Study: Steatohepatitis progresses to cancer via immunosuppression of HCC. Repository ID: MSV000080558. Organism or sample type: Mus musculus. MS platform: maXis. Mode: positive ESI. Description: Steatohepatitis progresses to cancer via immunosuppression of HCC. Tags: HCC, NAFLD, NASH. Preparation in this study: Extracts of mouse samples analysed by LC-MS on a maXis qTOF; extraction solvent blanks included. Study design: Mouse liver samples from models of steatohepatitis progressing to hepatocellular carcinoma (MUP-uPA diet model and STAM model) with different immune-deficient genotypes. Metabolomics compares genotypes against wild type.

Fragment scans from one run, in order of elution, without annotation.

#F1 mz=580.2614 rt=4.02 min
86.0962 30;
110.0701 22;
120.0822 14;
136.0752 21;
159.0872 13;
171.0737 12;
173.1301 12;
187.1070 10;
199.1085 12;
199.1417 10;
200.1042 10;
215.1410 11;
222.0083 10;
225.1305 10;
229.1235 12;
256.1380 13;
284.1382 35;
335.1391 19;
415.1818 14;
440.1810 11;
450.2537 11;
468.2694 11;
478.2337 11;
491.2355 13;
520.2697 11;
577.9211 11;
578.3214 17;
580.2623 100

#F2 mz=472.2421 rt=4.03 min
109.0993 4;
116.0705 4;
125.0968 5;
154.0724 4;
159.1103 3;
166.0912 4;
168.0658 8;
180.0991 100;
181.1006 17;
201.1235 6;
215.1361 4;
226.1234 4;
229.1553 5;
255.0905 4;
277.2123 5;
295.2289 5;
303.1685 31;
304.1728 8;
340.2552 3;
345.1473 4;
347.1580 45;
348.1647 9;
369.1860 4;
430.7547 3;
451.1592 7;
470.2451 5;
470.3347 5;
472.2432 86

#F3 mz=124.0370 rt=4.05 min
90.9475 4;
113.9609 5;
114.9733 7;
124.0381 100

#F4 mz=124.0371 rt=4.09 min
84.9592 4;
96.0429 4;
107.0464 4;
124.0366 100

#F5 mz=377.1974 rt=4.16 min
81.0685 22;
95.0878 17;
99.0816 18;
133.0970 22;
137.0947 18;
161.1292 30;
163.1131 26;
173.0916 26;
173.1185 17;
175.1123 27;
179.1408 67;
180.0934 19;
191.1035 27;
209.1141 41;
232.0934 19;
250.1073 19;
275.1973 24;
277.2143 100;
278.2148 31;
295.2243 91;
296.2295 31;
336.6971 17;
339.1757 34;
357.1846 23;
358.1884 18;
359.1891 29;
375.1878 24;
375.2573 18

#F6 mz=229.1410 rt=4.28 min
83.0494 16;
95.0845 9;
106.0726 12;
123.1175 13;
126.9552 10;
134.9921 11;
142.9615 7;
145.1081 13;
147.1148 33;
148.1200 7;
165.1151 7;
169.1183 7;
175.1000 8;
186.9535 10;
187.1692 8;
189.1130 9;
207.0621 7;
210.1036 12;
211.0035 8;
211.1246 7;
212.1467 9;
218.0923 8;
221.0638 13;
229.1374 100

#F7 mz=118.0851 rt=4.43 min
84.9634 13;
118.0834 100

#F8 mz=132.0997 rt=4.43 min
86.0965 100;
108.9115 4;
113.9616 8;
132.1022 76

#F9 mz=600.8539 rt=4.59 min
86.0952 20;
129.1006 24;
138.0679 9;
143.1157 13;
157.1314 11;
171.1120 13;
180.1007 16;
185.1319 11;
187.0685 25;
199.0714 13;
242.1570 8;
244.0901 13;
245.0886 10;
270.1787 16;
311.1717 20;
340.1089 11;
357.1651 15;
384.2664 9;
391.2357 15;
429.2122 9;
546.4974 9;
547.3247 23;
548.3314 10;
554.2394 12;
572.1696 10;
598.3313 15;
599.3415 19;
600.8558 100

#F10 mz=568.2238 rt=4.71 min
299.1254 2;
355.2604 4;
356.2684 3;
358.1792 2;
373.2701 2;
393.2071 29;
394.2080 6;
411.2199 51;
412.2203 13;
413.2300 2;
413.2590 3;
429.2295 25;
430.2270 7;
447.2405 23;
448.2450 7;
465.2532 7;
491.1709 7;
509.1907 9;
510.1894 3;
525.1790 3;
527.1960 64;
528.2004 17;
529.2006 8;
543.1854 4;
545.1284 2;
545.2077 100;
546.2072 28;
547.2111 9

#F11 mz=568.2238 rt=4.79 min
285.1128 2;
317.1413 3;
355.2608 7;
373.2686 2;
391.2350 2;
392.1918 2;
393.2096 27;
394.2083 8;
395.1908 2;
396.1987 2;
411.2188 56;
412.2234 13;
429.2276 44;
430.2318 6;
447.2407 27;
448.2393 6;
465.2466 13;
466.2476 2;
491.1768 6;
509.1833 13;
510.1855 7;
511.1909 2;
527.1950 78;
528.1985 20;
529.1940 7;
545.2077 100;
546.2064 22;
547.2097 6

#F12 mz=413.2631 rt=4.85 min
86.0955 11;
95.0823 6;
113.1000 6;
131.0831 7;
149.0244 6;
162.0204 6;
165.1271 6;
223.0292 6;
227.1339 7;
227.1700 6;
249.1111 6;
255.1054 5;
258.1577 6;
279.2307 6;
285.0937 6;
293.2129 11;
295.2244 6;
296.2311 9;
313.1110 6;
315.2288 5;
328.2119 8;
355.2539 17;
361.2285 7;
387.1971 8;
393.2119 8;
397.3076 16;
411.2039 12;
413.2652 100

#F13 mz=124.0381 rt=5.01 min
80.0476 16;
124.0379 100

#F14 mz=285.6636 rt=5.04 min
119.0847 6;
147.1109 4;
176.0745 5;
187.1009 5;
191.1000 4;
196.0932 6;
197.1058 6;
203.0981 6;
206.1101 11;
207.0530 4;
211.0603 5;
215.1182 48;
217.1159 6;
224.1234 100;
233.1305 27;
234.1297 10;
239.0726 4;
242.1346 32;
243.1343 9;
251.1401 32;
254.1397 8;
260.1416 17;
263.1471 16;
269.1008 4;
272.1552 38;
274.1548 8;
275.1583 5;
283.1601 7

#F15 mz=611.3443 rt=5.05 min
108.0808 3;
121.9579 3;
126.0919 4;
134.0634 3;
148.0716 3;
150.0894 49;
161.1294 4;
166.0849 9;
168.1001 99;
169.1027 10;
180.0990 3;
208.1423 3;
211.1384 3;
233.1614 11;
255.2065 3;
275.1720 44;
276.1755 8;
277.1555 6;
293.1830 100;
294.1885 15;
355.2648 10;
356.2711 4;
373.2707 4;
532.5763 2;
571.2673 4;
593.3267 5;
609.3303 6;
611.3451 89

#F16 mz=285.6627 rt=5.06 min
81.0688 7;
95.0872 7;
129.0674 11;
131.0805 7;
159.1125 7;
185.0480 9;
199.1043 8;
206.1109 15;
215.1166 49;
224.1243 100;
233.0851 7;
233.1267 60;
236.1255 9;
242.1338 71;
243.1334 10;
251.1014 10;
251.1376 56;
254.1429 36;
260.1434 41;
261.1463 13;
263.1523 32;
267.1821 8;
269.1843 8;
272.1491 29;
273.1558 8;
274.1513 27;
275.1602 11;
283.1590 8

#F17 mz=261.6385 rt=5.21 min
102.9645 9;
107.0857 20;
121.0990 8;
128.0587 8;
129.0999 7;
131.0034 8;
143.0199 11;
149.0524 7;
150.0881 10;
167.0353 9;
171.0288 12;
171.1169 10;
176.0247 10;
184.0757 10;
190.0947 7;
193.0875 21;
205.1045 25;
214.1104 40;
217.0745 9;
221.0693 18;
223.1150 46;
231.1095 8;
232.1167 100;
239.1097 9;
241.1251 80;
250.1164 10;
259.1422 14;
260.1318 15

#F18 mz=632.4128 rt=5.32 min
120.0784 28;
169.9438 16;
187.1124 15;
203.1811 22;
212.1504 16;
229.1932 18;
247.1575 20;
307.0920 21;
348.1370 19;
350.0559 17;
355.2663 31;
356.2689 18;
369.2129 15;
373.2685 30;
391.2878 20;
447.2452 26;
448.2478 22;
459.2417 16;
465.2477 55;
467.2532 15;
517.0085 20;
560.6418 19;
571.6747 20;
594.3833 17;
620.4901 21;
629.3945 19;
630.3503 17;
632.4125 100

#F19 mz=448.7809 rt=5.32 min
159.1134 22;
185.1320 44;
213.1589 21;
223.1448 34;
328.9865 18;
348.2591 23;
355.2580 69;
373.2675 28;
393.2717 23;
410.2456 21;
411.2216 26;
419.2659 40;
427.2624 26;
428.2183 24;
428.2555 42;
428.7675 53;
429.2239 77;
429.2998 31;
430.2341 19;
436.7739 26;
437.2748 66;
437.7744 20;
438.2692 27;
446.2223 21;
446.2748 60;
446.7833 17;
447.2350 100;
447.2686 47

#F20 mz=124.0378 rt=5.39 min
113.9616 4;
124.0374 100

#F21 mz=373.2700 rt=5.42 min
86.0988 16;
105.0658 15;
119.0870 18;
131.0863 22;
135.1145 17;
143.0834 21;
145.0972 23;
147.1234 18;
149.1267 22;
153.0886 15;
157.0983 23;
161.1308 28;
165.0666 17;
169.1028 16;
187.1477 15;
191.1087 18;
203.1433 15;
205.1269 17;
209.7655 16;
211.1465 22;
245.1486 15;
277.2193 19;
317.2097 17;
353.2468 100;
355.2612 95;
356.2671 39;
371.1809 20;
371.2538 100

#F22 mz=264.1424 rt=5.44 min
121.0989 18;
129.0616 12;
152.0771 12;
173.0789 11;
177.1238 10;
184.1242 13;
187.1084 11;
195.1105 10;
203.0765 12;
205.0995 11;
205.8031 12;
206.1037 18;
209.1283 10;
215.1140 9;
217.7621 13;
223.1154 64;
224.1186 20;
225.1084 12;
232.1203 100;
233.1233 32;
241.1237 61;
242.1249 10;
243.1395 11;
249.1529 11;
251.0988 13;
252.8210 14;
253.1402 33;
262.1404 12

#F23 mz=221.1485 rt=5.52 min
93.0655 7;
96.0932 11;
119.0798 7;
149.0206 39;
163.1336 11;
167.1391 5;
174.0694 11;
178.9998 11;
184.0922 11;
200.9478 7;
210.0912 8;
221.1469 100

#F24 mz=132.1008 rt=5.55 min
86.0958 97;
132.0982 100

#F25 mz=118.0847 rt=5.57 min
113.9625 6;
118.0840 100

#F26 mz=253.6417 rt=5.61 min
125.0927 16;
136.0531 21;
137.9452 24;
145.0989 21;
147.1109 16;
159.1136 26;
160.0626 20;
169.0686 19;
170.0748 17;
183.1368 17;
187.0954 19;
193.0537 16;
194.0902 17;
195.1439 20;
196.1104 19;
197.1079 18;
203.0558 15;
206.1223 21;
209.1178 15;
211.1518 19;
215.1185 98;
224.1211 100;
225.1234 23;
233.1307 95;
242.1308 68;
244.1275 20;
245.1308 17;
251.1317 32

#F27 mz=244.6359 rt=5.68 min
96.0934 2;
97.9681 2;
117.0653 2;
123.0473 2;
160.0643 4;
168.0690 2;
170.0722 4;
171.1217 4;
175.0053 2;
178.9578 2;
179.0781 2;
183.0839 5;
188.0954 2;
191.1066 2;
197.1036 6;
206.1071 4;
215.1173 14;
224.1228 58;
225.1234 3;
233.0879 4;
233.1285 80;
234.1250 5;
240.7749 2;
241.1249 3;
242.1334 100

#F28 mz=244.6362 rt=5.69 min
133.1027 6;
138.0769 4;
143.0454 3;
144.0597 5;
157.0638 4;
157.1012 4;
161.0667 3;
163.0647 4;
164.0791 3;
167.0352 6;
170.0772 5;
171.0840 3;
177.0820 3;
197.1055 4;
206.1095 11;
208.0553 4;
215.1176 15;
219.0661 3;
221.1158 3;
224.1225 28;
227.1400 4;
233.1287 75;
233.7735 3;
234.1292 4;
235.0962 4;
236.1651 5;
242.1338 100;
243.1312 9

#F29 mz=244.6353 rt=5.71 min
93.0684 14;
95.0841 12;
112.0429 10;
129.0655 21;
131.9732 13;
134.0418 13;
135.0853 14;
142.9572 11;
143.0788 13;
148.0723 15;
150.0499 12;
153.0173 22;
157.0925 9;
160.9806 13;
181.0750 10;
193.1164 10;
196.0878 20;
198.1396 12;
215.1168 17;
224.1190 53;
225.1230 13;
232.1217 17;
233.1039 23;
233.1291 91;
235.1215 12;
242.1326 100;
242.8703 10;
243.1121 23

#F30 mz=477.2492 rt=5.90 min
92.0561 6;
149.0611 5;
161.1319 6;
168.0929 5;
211.1384 6;
249.1629 5;
287.1952 5;
319.2411 6;
336.1907 5;
337.2532 11;
343.2338 8;
353.2044 13;
395.2202 13;
413.2301 11;
428.2883 5;
431.2465 31;
432.2465 12;
446.3144 6;
449.2562 100;
450.2608 21;
457.3340 5;
458.2823 6;
460.3123 8;
462.2953 5;
467.2631 13;
474.2913 9;
475.2695 8;
477.2512 19

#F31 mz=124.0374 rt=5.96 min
123.0549 45;
123.9626 5;
124.0379 100;
124.0757 13

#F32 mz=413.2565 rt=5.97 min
95.0882 46;
119.0866 29;
121.0974 46;
123.1134 38;
126.0186 27;
131.0830 48;
133.0996 28;
135.1159 37;
136.1228 29;
147.1204 36;
149.1308 28;
159.1163 38;
187.1468 42;
209.0535 73;
215.1798 26;
299.1996 34;
355.2585 61;
357.2776 100;
358.2813 52;
359.2176 29;
373.2708 48;
375.2530 29;
375.2899 31;
377.2231 26;
397.3116 56;
398.3112 29;
402.2532 31;
411.2626 98

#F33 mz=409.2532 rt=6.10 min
119.0846 4;
123.1153 4;
129.0709 3;
138.0993 3;
139.0827 4;
147.1110 3;
160.0058 4;
161.1341 3;
201.1287 3;
207.1375 4;
244.1600 4;
267.1120 3;
297.2399 3;
313.2505 4;
334.2039 3;
339.2149 3;
352.2559 3;
353.2042 3;
354.2557 6;
355.2555 9;
373.3071 3;
374.2729 3;
375.2115 3;
375.2537 3;
389.2649 3;
391.2940 3;
407.2387 21;
409.2541 100

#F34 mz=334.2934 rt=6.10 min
85.1021 12;
111.1158 13;
119.0819 14;
123.0736 16;
142.0715 13;
148.1190 16;
174.9907 13;
175.0715 13;
178.1367 13;
197.1417 16;
207.0585 14;
225.1000 15;
240.2716 15;
266.1427 17;
273.0396 13;
275.1018 18;
277.1428 16;
279.2323 17;
291.2243 17;
300.1352 13;
304.1518 15;
305.1377 13;
312.6618 16;
316.2682 16;
324.1440 16;
324.1880 17;
332.1466 13;
334.2958 100

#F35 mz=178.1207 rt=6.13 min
93.0667 8;
119.0474 23;
135.0779 8;
169.0242 10;
178.1188 100

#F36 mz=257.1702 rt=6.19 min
85.0687 11;
109.0975 17;
123.1122 14;
130.0753 12;
131.9518 14;
133.1010 11;
147.1160 39;
165.1787 16;
204.0943 15;
205.8649 16;
206.1077 15;
209.0480 12;
211.1321 17;
215.1156 11;
216.1228 23;
223.1287 12;
224.1195 79;
225.1331 32;
229.1400 100;
230.1405 14;
233.1242 26;
235.1043 21;
236.1282 12;
237.1404 44;
239.1457 18;
239.2018 18;
240.1969 12;
257.1683 33

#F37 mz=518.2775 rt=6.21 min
109.0993 8;
202.0141 7;
225.1057 7;
262.2473 10;
355.2587 6;
391.2795 8;
395.2209 19;
411.2200 8;
413.2342 52;
414.2416 18;
429.2291 7;
431.2487 69;
432.2438 12;
449.2523 54;
450.2564 14;
467.2644 40;
468.2678 12;
477.2633 8;
481.3023 8;
495.2022 12;
495.2610 100;
496.2665 28;
497.2530 7;
503.3218 9;
513.2773 16;
515.3018 7;
515.3671 14;
518.2800 14

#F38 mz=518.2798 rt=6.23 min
107.0865 10;
172.1179 8;
177.1215 8;
183.1164 10;
195.1374 8;
197.1292 9;
262.2497 29;
339.2625 9;
363.2704 8;
374.2750 8;
395.2215 27;
413.2346 74;
431.2456 55;
447.2583 9;
449.2604 37;
450.2606 13;
452.2338 8;
467.2629 20;
468.2595 10;
477.2486 13;
495.2592 100;
496.1916 9;
496.2592 13;
499.2765 23;
500.2976 12;
501.3446 8;
513.2654 12;
515.3286 19

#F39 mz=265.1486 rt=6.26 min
95.0853 58;
113.9630 41;
119.0586 36;
121.0982 46;
131.9732 100;
158.0702 39;
173.0979 35;
189.1597 38;
193.0335 49;
193.1053 36;
195.0099 46;
200.1530 36;
206.1166 61;
209.0900 36;
215.1191 50;
224.1210 66;
233.1283 50;
235.1128 45;
236.1340 54;
240.1193 48;
242.2979 50;
244.1168 71;
245.1301 94;
246.1346 48;
249.0904 36;
254.1358 79;
259.1161 38;
259.1608 43

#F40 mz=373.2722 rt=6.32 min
93.0718 19;
119.0872 21;
121.0997 21;
135.1129 27;
137.1272 19;
141.0858 16;
149.1313 28;
155.1028 21;
157.0981 22;
161.1325 28;
175.1481 38;
186.0695 13;
213.1603 16;
215.1760 16;
217.0909 20;
217.1432 16;
241.1754 21;
277.2150 26;
309.2460 16;
319.2452 16;
323.2539 51;
337.2427 17;
355.2651 56;
356.2585 20;
357.2729 76;
358.2787 40;
371.1938 14;
373.2725 100

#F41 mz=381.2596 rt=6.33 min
97.0085 3;
123.0815 3;
146.1022 4;
149.0938 3;
158.0857 3;
163.1190 4;
163.1447 6;
183.1172 3;
194.0877 3;
195.0884 4;
195.1305 3;
202.1059 5;
203.1355 3;
215.1749 4;
235.1316 3;
291.1216 3;
293.2166 4;
317.2456 3;
322.6871 3;
327.2325 4;
346.7386 3;
361.2314 4;
361.2838 3;
362.2487 4;
363.2450 8;
371.1794 3;
379.2400 6;
381.2589 100

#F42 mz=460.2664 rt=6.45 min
119.0839 100;
120.0841 6;
122.0249 4;
129.0501 3;
135.0779 25;
138.1315 4;
161.0839 4;
184.0881 4;
189.1220 6;
201.0345 5;
210.9971 4;
243.1008 4;
281.1300 11;
298.2234 4;
317.2627 4;
331.2627 4;
359.1797 4;
381.3264 4;
382.3155 4;
412.3016 4;
415.2083 47;
416.1639 4;
416.2191 14;
424.2311 4;
429.0869 4;
437.2265 5;
441.3501 4;
460.2659 42

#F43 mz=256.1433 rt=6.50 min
113.1337 13;
123.1106 13;
133.0926 13;
140.0667 13;
147.0418 19;
154.0819 18;
157.0624 17;
163.0712 22;
178.0816 14;
180.1108 13;
189.0862 12;
193.0555 14;
197.1076 41;
202.0956 24;
203.0960 15;
206.1072 14;
212.1111 18;
214.1057 13;
215.1171 44;
223.1078 17;
224.1197 68;
233.1010 14;
233.1310 59;
234.1328 15;
235.8432 13;
236.1705 14;
244.8482 15;
245.1361 100

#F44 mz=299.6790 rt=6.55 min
93.0804 13;
117.9549 10;
143.1077 14;
149.0091 10;
157.0931 10;
161.1265 12;
164.0880 11;
173.1348 15;
197.1051 11;
199.1469 17;
206.1084 14;
220.1178 22;
224.2596 11;
238.1359 45;
247.1411 39;
250.2529 12;
252.1279 11;
256.1482 100;
265.1573 89;
267.8876 12;
268.1551 33;
269.8463 12;
274.1607 15;
277.1682 16;
280.2609 22;
282.2680 15;
286.1670 23;
293.2025 11

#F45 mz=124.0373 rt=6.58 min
80.0478 5;
124.0373 100

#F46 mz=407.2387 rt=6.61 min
89.0513 5;
107.0699 4;
119.0824 4;
123.1144 5;
173.1270 5;
174.0892 5;
203.1825 4;
207.0098 4;
215.9545 4;
227.1454 4;
246.1817 4;
259.1632 5;
279.2378 7;
327.2272 8;
329.2205 4;
354.9436 4;
358.6929 4;
359.1802 4;
369.1477 4;
370.2789 4;
371.2636 5;
377.1330 4;
389.2246 5;
389.2673 5;
391.2930 4;
399.6748 4;
405.2641 11;
407.2376 100

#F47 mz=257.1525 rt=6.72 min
93.0685 17;
95.0844 8;
130.0447 7;
131.1540 8;
135.1194 8;
137.0588 11;
144.0606 9;
178.0872 16;
179.0799 6;
184.0908 14;
186.1406 7;
198.1125 7;
203.0585 7;
207.1218 15;
210.1154 6;
215.0320 6;
216.1252 11;
217.0724 12;
221.0822 7;
225.1290 94;
234.1368 100;
235.0861 8;
237.1409 37;
243.1538 7;
246.1453 77;
248.1389 6;
255.1237 9;
257.1508 14

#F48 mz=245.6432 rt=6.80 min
109.0979 11;
122.1042 14;
137.1336 12;
149.1296 11;
154.9341 10;
157.1344 9;
167.0342 9;
172.1179 8;
187.1231 8;
193.0710 12;
205.1581 9;
212.1448 11;
216.0661 9;
216.1242 17;
224.1235 12;
225.1253 32;
227.0727 8;
230.1853 12;
230.2490 11;
231.1661 7;
233.1297 22;
234.1346 100;
235.9210 10;
236.0790 12;
236.1072 8;
237.1400 9;
242.1182 13;
243.1412 12

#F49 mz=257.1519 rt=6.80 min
95.0836 13;
107.0843 20;
109.0975 12;
121.1016 24;
137.0522 13;
143.0530 21;
144.0590 15;
157.0668 13;
170.0753 41;
173.0786 16;
175.1443 13;
181.0501 13;
195.0723 18;
200.1029 13;
206.1094 22;
207.1189 16;
216.1239 62;
221.0744 14;
225.1307 94;
226.1255 16;
233.1289 62;
234.1331 100;
236.1385 23;
237.1390 45;
242.1358 15;
246.1452 59;
255.1529 17;
257.1518 13

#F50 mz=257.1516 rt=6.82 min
109.1018 24;
121.0389 14;
147.1115 14;
150.0621 13;
153.0419 10;
175.0762 17;
176.9363 10;
185.1331 11;
188.0910 10;
189.0930 12;
196.1000 18;
197.0960 18;
203.1049 10;
207.1194 21;
215.1135 12;
219.1245 12;
224.1259 10;
225.1312 100;
230.1557 11;
233.1275 75;
234.1441 23;
237.1413 23;
239.1450 10;
242.1306 10;
244.1439 10;
246.1469 80;
247.1645 10;
255.1498 17

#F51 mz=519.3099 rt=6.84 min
174.0170 4;
184.0018 4;
184.0701 5;
202.0131 5;
237.0497 10;
252.2677 11;
253.2721 6;
264.2650 80;
265.2692 10;
282.2781 20;
431.2446 8;
449.2516 4;
450.2574 4;
453.2760 4;
471.2841 17;
472.2907 7;
481.3725 3;
483.2815 8;
499.2708 4;
501.2966 100;
502.3020 33;
503.2648 3;
503.2983 9;
503.3455 4;
516.2986 5;
516.3453 4;
517.3220 16;
517.3556 19
